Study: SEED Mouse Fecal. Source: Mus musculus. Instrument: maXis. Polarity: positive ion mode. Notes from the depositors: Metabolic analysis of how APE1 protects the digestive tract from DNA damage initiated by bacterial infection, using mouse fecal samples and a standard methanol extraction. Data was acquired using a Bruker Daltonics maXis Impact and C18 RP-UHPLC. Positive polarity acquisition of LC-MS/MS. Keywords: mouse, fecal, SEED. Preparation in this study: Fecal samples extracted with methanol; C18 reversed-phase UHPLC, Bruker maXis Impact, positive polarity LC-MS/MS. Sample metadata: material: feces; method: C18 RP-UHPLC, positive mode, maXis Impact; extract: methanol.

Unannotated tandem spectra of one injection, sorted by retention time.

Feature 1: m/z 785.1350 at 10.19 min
706.763: 1
707.092: 1
707.428: 1
736.106: 1
736.441: 2
736.775: 1
737.107: 1
766.443: 1
766.694: 1
766.946: 1
785.135: 100

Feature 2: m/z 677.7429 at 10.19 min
123.031: 1
200.937: 2
628.712: 1
629.046: 3
629.383: 3
629.714: 1
658.064: 1
658.393: 1
658.731: 1
663.884: 6
664.134: 5
664.385: 4
664.636: 3
664.893: 1
674.728: 1
674.890: 31
675.066: 1
675.141: 44
675.393: 36
675.643: 19
675.894: 11
676.142: 4
677.743: 100

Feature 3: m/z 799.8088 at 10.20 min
707.089: 1
722.095: 1
755.452: 2
755.787: 2
755.934: 1
756.123: 1
784.800: 1
785.136: 1
799.809: 100

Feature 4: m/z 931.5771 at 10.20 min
877.517: 1
877.849: 1
878.185: 1
878.516: 1
906.867: 1
907.201: 1
907.536: 1
931.577: 100

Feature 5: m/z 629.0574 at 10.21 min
627.375: 2
629.057: 100

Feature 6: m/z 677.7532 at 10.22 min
200.939: 1
628.727: 1
629.056: 2
629.392: 2
629.721: 1
663.895: 3
664.145: 4
664.398: 3
664.649: 1
664.900: 1
674.901: 14
675.151: 19
675.402: 16
675.654: 9
675.904: 4
676.156: 2
677.752: 100

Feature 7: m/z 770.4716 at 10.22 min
692.092: 1
692.423: 1
721.778: 1
722.110: 1
755.448: 1
755.694: 1
755.949: 1
756.198: 1
766.700: 1
766.952: 1
767.209: 1
767.452: 1
770.472: 100

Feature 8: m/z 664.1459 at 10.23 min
123.034: 3
137.050: 1
158.954: 1
177.082: 1
181.073: 1
193.071: 1
226.942: 2
237.098: 1
329.139: 1
630.872: 1
631.125: 1
643.396: 15
643.730: 12
644.064: 10
644.398: 5
644.732: 2
652.895: 4
653.136: 1
660.642: 2
660.890: 1
662.075: 6
662.405: 8
664.146: 100

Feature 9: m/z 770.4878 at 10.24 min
226.944: 1
733.951: 1
755.464: 1
755.717: 1
755.965: 1
756.211: 1
766.971: 1
767.222: 1
770.488: 100

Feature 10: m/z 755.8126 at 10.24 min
692.444: 1
706.778: 1
707.117: 2
707.452: 1
707.783: 1
736.131: 1
736.467: 1
755.813: 100

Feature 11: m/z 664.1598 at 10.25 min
123.036: 2
137.052: 1
181.076: 2
195.093: 1
226.944: 3
237.101: 1
255.114: 2
329.148: 2
447.275: 1
631.140: 1
631.396: 2
631.637: 1
643.411: 5
643.745: 7
644.081: 5
644.411: 2
652.902: 4
653.157: 4
660.658: 2
662.086: 12
662.421: 13
662.583: 1
664.161: 100

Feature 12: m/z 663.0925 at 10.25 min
123.038: 1
197.071: 1
226.943: 1
631.644: 1
642.394: 1
642.646: 3
642.903: 1
643.146: 1
643.409: 3
643.745: 3
644.081: 1
644.408: 1
659.900: 2
660.149: 2
660.403: 2
660.645: 1
660.902: 1
661.441: 1
661.509: 1
663.092: 100
